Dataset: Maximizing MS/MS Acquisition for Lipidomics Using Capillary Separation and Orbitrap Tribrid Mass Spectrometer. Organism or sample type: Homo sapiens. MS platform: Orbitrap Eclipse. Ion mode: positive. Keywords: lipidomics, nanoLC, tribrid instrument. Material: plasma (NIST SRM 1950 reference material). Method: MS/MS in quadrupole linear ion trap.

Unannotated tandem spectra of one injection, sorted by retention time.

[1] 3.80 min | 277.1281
moz:235.1080; rel:100
moz:156.9431; rel:29
moz:220.9850; rel:22
moz:159.0840; rel:20
moz:57.0031; rel:19
moz:171.1410; rel:13
moz:133.0731; rel:9
moz:161.1160; rel:9
moz:179.0541; rel:8
moz:183.2300; rel:8
moz:137.0060; rel:8
moz:258.8710; rel:8
moz:123.0250; rel:8
moz:109.1160; rel:8
moz:177.1270; rel:8
moz:173.0111; rel:7
moz:135.0951; rel:7
moz:162.9390; rel:7
moz:207.1361; rel:7
moz:202.9940; rel:6
moz:105.0470; rel:6
moz:121.0960; rel:5

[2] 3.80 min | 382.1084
moz:240.9870; rel:100
moz:115.0260; rel:77
moz:100.9531; rel:56
moz:211.0181; rel:39
moz:268.1610; rel:37
moz:237.7790; rel:35
moz:364.9881; rel:34
moz:196.9060; rel:29
moz:81.1100; rel:29
moz:309.0741; rel:29
moz:259.1500; rel:27
moz:179.0511; rel:27
moz:322.0450; rel:25
moz:86.9750; rel:25
moz:243.0560; rel:23
moz:59.0040; rel:21
moz:141.9491; rel:21
moz:249.8120; rel:20
moz:257.2540; rel:19
moz:249.2780; rel:19
moz:149.0140; rel:19
moz:127.9811; rel:19

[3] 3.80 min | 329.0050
moz:91.0061; rel:100
moz:98.9910; rel:38
moz:223.0601; rel:33
moz:149.1340; rel:32
moz:148.8310; rel:18
moz:240.9710; rel:18
moz:239.1841; rel:12
moz:267.1750; rel:11
moz:312.2401; rel:10
moz:221.1071; rel:10
moz:200.8210; rel:9
moz:123.1090; rel:7
moz:221.9411; rel:7
moz:249.1530; rel:6
moz:277.0231; rel:5
moz:73.0701; rel:5
moz:151.0151; rel:5
moz:226.9071; rel:5
moz:295.1940; rel:5
moz:183.0160; rel:5
moz:214.2040; rel:4
moz:135.0841; rel:4

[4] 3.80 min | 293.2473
moz:101.0400; rel:100
moz:148.9500; rel:17
moz:123.0990; rel:16
moz:275.1331; rel:15
moz:56.9460; rel:13
moz:237.1451; rel:13
moz:58.9711; rel:12
moz:209.1450; rel:10
moz:219.0800; rel:9
moz:151.0371; rel:8
moz:163.0891; rel:8
moz:95.0950; rel:8
moz:180.9740; rel:8
moz:178.9631; rel:7
moz:109.0960; rel:6
moz:243.0840; rel:6
moz:257.2950; rel:6
moz:69.0600; rel:5
moz:91.1081; rel:5
moz:135.0051; rel:5
moz:107.0070; rel:5
moz:130.9830; rel:5

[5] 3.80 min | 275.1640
moz:257.2220; rel:100
moz:109.0781; rel:78
moz:197.0311; rel:54
moz:146.9501; rel:52
moz:123.0690; rel:49
moz:229.1241; rel:48
moz:69.0001; rel:45
moz:94.9680; rel:44
moz:187.1941; rel:43
moz:173.0451; rel:38
moz:89.0230; rel:34
moz:148.9370; rel:31
moz:219.0250; rel:30
moz:82.9350; rel:28
moz:199.0621; rel:27
moz:105.0320; rel:27
moz:178.8920; rel:26
moz:135.0170; rel:26
moz:201.1680; rel:24
moz:132.9920; rel:22
moz:93.0100; rel:21
moz:231.2300; rel:21

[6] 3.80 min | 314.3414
moz:91.0841; rel:100
moz:92.0051; rel:60
moz:225.1090; rel:47
moz:148.9771; rel:43
moz:149.9820; rel:31
moz:81.0220; rel:23
moz:225.9920; rel:6
moz:57.0070; rel:5
moz:99.0210; rel:4
moz:79.0860; rel:2
moz:153.0610; rel:2

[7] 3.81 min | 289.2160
moz:98.9550; rel:100
moz:271.1910; rel:56
moz:149.1670; rel:46
moz:135.0090; rel:35
moz:147.1000; rel:28
moz:145.0141; rel:27
moz:133.0590; rel:27
moz:121.0481; rel:26
moz:83.0331; rel:24
moz:56.9720; rel:22
moz:160.9640; rel:21
moz:68.9030; rel:21
moz:109.1150; rel:19
moz:72.9540; rel:17
moz:111.1370; rel:17
moz:90.8651; rel:16
moz:175.1620; rel:15
moz:106.9800; rel:14
moz:205.2000; rel:13
moz:92.9670; rel:12
moz:193.1230; rel:12
moz:97.0191; rel:11

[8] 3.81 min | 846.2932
moz:295.0330; rel:100
moz:239.0950; rel:65
moz:225.1780; rel:63
moz:167.0340; rel:39
moz:148.8781; rel:34
moz:298.7971; rel:18
moz:592.6580; rel:17
moz:204.1801; rel:17
moz:712.7581; rel:16
moz:516.4800; rel:16
moz:810.4570; rel:16
moz:302.9590; rel:16
moz:91.0201; rel:15
moz:751.7810; rel:15
moz:581.8460; rel:13
moz:733.6931; rel:13
moz:73.0110; rel:13
moz:184.0290; rel:13
moz:595.5160; rel:12
moz:392.8430; rel:11
moz:359.1680; rel:11
moz:443.2070; rel:11

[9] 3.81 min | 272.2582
moz:56.9690; rel:100
moz:219.2631; rel:72
moz:153.0121; rel:61
moz:254.2131; rel:57
moz:104.1071; rel:50
moz:111.0311; rel:49
moz:57.9871; rel:45
moz:229.9911; rel:41
moz:108.9720; rel:39
moz:68.9820; rel:36
moz:226.1860; rel:35
moz:131.1510; rel:33
moz:237.2621; rel:31
moz:86.0311; rel:31
moz:244.1360; rel:31
moz:202.0621; rel:30
moz:123.0430; rel:28
moz:211.8820; rel:27
moz:138.9691; rel:25
moz:82.9391; rel:24
moz:134.1410; rel:24
moz:69.9260; rel:23

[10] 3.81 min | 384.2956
moz:58.9330; rel:100
moz:117.0000; rel:30
moz:175.0730; rel:26
moz:192.9720; rel:17
moz:366.2801; rel:16
moz:71.0170; rel:15
moz:111.0850; rel:14
moz:56.9570; rel:14
moz:262.9720; rel:13
moz:244.7621; rel:13
moz:210.1230; rel:13
moz:122.9761; rel:12
moz:98.9631; rel:11
moz:202.2180; rel:10
moz:97.0980; rel:9
moz:183.9560; rel:9
moz:85.9840; rel:9
moz:219.1300; rel:9
moz:85.0490; rel:9
moz:338.3470; rel:9
moz:201.9140; rel:8
moz:95.0840; rel:8

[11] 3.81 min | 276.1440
moz:99.1050; rel:100
moz:204.0420; rel:41
moz:258.1801; rel:41
moz:222.0430; rel:40
moz:240.1550; rel:31
moz:195.0150; rel:19
moz:133.0070; rel:18
moz:223.2520; rel:17
moz:138.9880; rel:17
moz:69.0600; rel:15
moz:118.9720; rel:15
moz:220.0600; rel:14
moz:218.2110; rel:13
moz:56.9401; rel:13
moz:210.8020; rel:13
moz:145.8871; rel:13
moz:204.8390; rel:12
moz:106.9541; rel:12
moz:190.0760; rel:11
moz:71.0990; rel:10
moz:90.0750; rel:10
moz:175.0990; rel:9

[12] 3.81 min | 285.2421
moz:99.0520; rel:100
moz:159.9180; rel:90
moz:56.9741; rel:90
moz:142.1430; rel:79
moz:143.1231; rel:69
moz:144.0990; rel:68
moz:215.9491; rel:58
moz:268.8980; rel:54
moz:269.2420; rel:48
moz:88.0010; rel:47
moz:169.9220; rel:37
moz:94.9520; rel:36
moz:84.9230; rel:33
moz:54.9670; rel:33
moz:125.0230; rel:31
moz:62.9590; rel:30
moz:89.0370; rel:29
moz:69.0630; rel:29
moz:67.0411; rel:27
moz:213.0351; rel:27
moz:71.0111; rel:26
moz:185.2320; rel:22
